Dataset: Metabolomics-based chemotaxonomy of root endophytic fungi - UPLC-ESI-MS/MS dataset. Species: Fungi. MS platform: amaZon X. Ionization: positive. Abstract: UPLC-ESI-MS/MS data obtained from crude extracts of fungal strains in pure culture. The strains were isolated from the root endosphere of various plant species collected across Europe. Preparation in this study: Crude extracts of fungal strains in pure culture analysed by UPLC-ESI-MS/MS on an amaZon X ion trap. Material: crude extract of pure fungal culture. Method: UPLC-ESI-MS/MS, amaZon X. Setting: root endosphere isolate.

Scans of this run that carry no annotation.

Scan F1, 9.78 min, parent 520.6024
mass=184.0414, height=36
mass=459.2340, height=3
mass=475.2831, height=3
mass=484.2672, height=3
mass=486.2205, height=4
mass=492.1769, height=5
mass=493.1916, height=2
mass=501.2625, height=5
mass=502.2692, height=100
mass=503.2628, height=27
mass=504.1837, height=5

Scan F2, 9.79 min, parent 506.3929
mass=299.1540, height=15
mass=300.1515, height=4
mass=321.2404, height=3
mass=349.1016, height=26
mass=350.1527, height=5
mass=427.1807, height=4
mass=428.2245, height=3
mass=442.2734, height=5
mass=443.2383, height=5
mass=444.1689, height=3
mass=445.2754, height=8
mass=446.2126, height=4
mass=460.2082, height=3
mass=470.2139, height=12
mass=471.1923, height=16
mass=472.2234, height=4
mass=476.1986, height=3
mass=477.2991, height=3
mass=487.2813, height=6
mass=488.2328, height=100
mass=489.1877, height=67
mass=490.2189, height=29

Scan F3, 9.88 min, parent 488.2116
mass=234.0043, height=8
mass=253.1794, height=6
mass=255.2127, height=5
mass=263.1673, height=17
mass=264.1261, height=11
mass=281.1579, height=69
mass=282.1685, height=15
mass=321.1671, height=22
mass=322.1216, height=9
mass=347.1628, height=5
mass=425.1642, height=5
mass=427.2027, height=39
mass=428.2554, height=9
mass=444.2580, height=6
mass=445.2029, height=16
mass=446.2626, height=5
mass=452.2199, height=6
mass=453.2484, height=14
mass=468.3031, height=6
mass=470.2220, height=100
mass=471.1798, height=81
mass=472.2288, height=21

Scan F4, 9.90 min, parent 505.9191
mass=269.2347, height=5
mass=271.1996, height=4
mass=283.1950, height=4
mass=297.1662, height=4
mass=299.1244, height=6
mass=349.0938, height=7
mass=427.2297, height=8
mass=443.2704, height=7
mass=446.2089, height=4
mass=460.2081, height=5
mass=461.2159, height=4
mass=468.2280, height=11
mass=469.1338, height=8
mass=470.2656, height=20
mass=471.1892, height=11
mass=474.2017, height=5
mass=476.1963, height=4
mass=486.1996, height=57
mass=487.2195, height=40
mass=488.1940, height=100
mass=489.1707, height=85
mass=490.1663, height=13

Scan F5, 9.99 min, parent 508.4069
mass=257.1592, height=3
mass=283.2030, height=23
mass=284.2140, height=4
mass=472.1838, height=3
mass=473.2071, height=8
mass=474.1795, height=2
mass=490.2588, height=100
mass=491.2171, height=28
mass=492.2507, height=4

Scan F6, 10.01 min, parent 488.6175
mass=227.0820, height=11
mass=255.2016, height=7
mass=257.1756, height=8
mass=281.1202, height=26
mass=283.1644, height=66
mass=301.1359, height=15
mass=321.1274, height=15
mass=366.2554, height=10
mass=382.2214, height=14
mass=415.3506, height=7
mass=427.2588, height=12
mass=429.2429, height=8
mass=442.1661, height=9
mass=443.3225, height=8
mass=452.2557, height=10
mass=453.1911, height=8
mass=454.2479, height=9
mass=469.1552, height=11
mass=470.1951, height=100
mass=471.2099, height=81
mass=472.2111, height=45
mass=473.2156, height=28

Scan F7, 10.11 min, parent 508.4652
mass=233.9546, height=2
mass=257.1495, height=2
mass=283.1568, height=22
mass=284.1709, height=5
mass=367.2308, height=2
mass=472.2487, height=5
mass=473.2338, height=9
mass=489.2452, height=9
mass=490.2417, height=100
mass=491.2437, height=32
mass=492.2487, height=4

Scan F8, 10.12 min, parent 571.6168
mass=185.0157, height=7
mass=202.1118, height=7
mass=229.0950, height=10
mass=230.0818, height=27
mass=231.0490, height=6
mass=253.0623, height=9
mass=254.0766, height=6
mass=255.2137, height=10
mass=271.1021, height=22
mass=283.2036, height=10
mass=297.0507, height=9
mass=325.2305, height=7
mass=337.1715, height=8
mass=366.1871, height=7
mass=382.2459, height=8
mass=483.2948, height=6
mass=484.2155, height=5
mass=525.3323, height=5
mass=536.2567, height=5
mass=540.1670, height=6
mass=553.2738, height=100
mass=554.2583, height=44

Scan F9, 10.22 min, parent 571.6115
mass=202.0779, height=7
mass=213.1455, height=5
mass=230.1068, height=12
mass=231.0506, height=6
mass=253.1273, height=9
mass=255.1682, height=9
mass=271.1017, height=20
mass=283.1835, height=11
mass=298.1428, height=5
mass=325.0959, height=5
mass=337.1977, height=5
mass=361.2187, height=4
mass=366.2188, height=4
mass=382.1543, height=6
mass=488.2202, height=5
mass=525.2369, height=5
mass=526.3492, height=5
mass=536.1550, height=5
mass=552.1657, height=9
mass=553.2640, height=100
mass=554.2402, height=44
mass=555.3040, height=17

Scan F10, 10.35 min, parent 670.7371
mass=255.1493, height=6
mass=283.1677, height=15
mass=284.1641, height=3
mass=416.3254, height=2
mass=444.2665, height=11
mass=445.2607, height=6
mass=472.2333, height=12
mass=473.2045, height=3
mass=510.1862, height=14
mass=542.2376, height=3
mass=551.2802, height=18
mass=552.2618, height=6
mass=559.1476, height=2
mass=569.2594, height=52
mass=570.2426, height=31
mass=571.2144, height=9
mass=587.2249, height=100
mass=588.2516, height=34
mass=589.2400, height=6
mass=651.2507, height=3
mass=654.1879, height=4

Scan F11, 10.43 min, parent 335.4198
mass=107.0883, height=3
mass=109.1325, height=3
mass=121.1181, height=3
mass=123.1156, height=4
mass=139.0445, height=3
mass=149.1020, height=10
mass=151.0399, height=8
mass=167.0697, height=36
mass=169.0472, height=100
mass=170.0918, height=10
mass=197.0294, height=26
mass=205.0564, height=3
mass=222.9966, height=5
mass=225.0793, height=35
mass=226.0699, height=3
mass=233.0982, height=4
mass=237.0941, height=11
mass=263.1185, height=3
mass=265.0800, height=12
mass=271.2147, height=3
mass=279.0826, height=8
mass=317.1989, height=4

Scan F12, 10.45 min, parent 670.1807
mass=197.0430, height=4
mass=255.1649, height=2
mass=269.1013, height=2
mass=283.1646, height=6
mass=335.2004, height=34
mass=336.1684, height=7
mass=361.1760, height=2
mass=444.2405, height=7
mass=471.8851, height=3
mass=472.2300, height=20
mass=473.1940, height=6
mass=490.2121, height=3
mass=551.2574, height=14
mass=552.2485, height=5
mass=568.4326, height=2
mass=569.2711, height=50
mass=570.2506, height=18
mass=571.2557, height=4
mass=587.2364, height=100
mass=588.2173, height=32
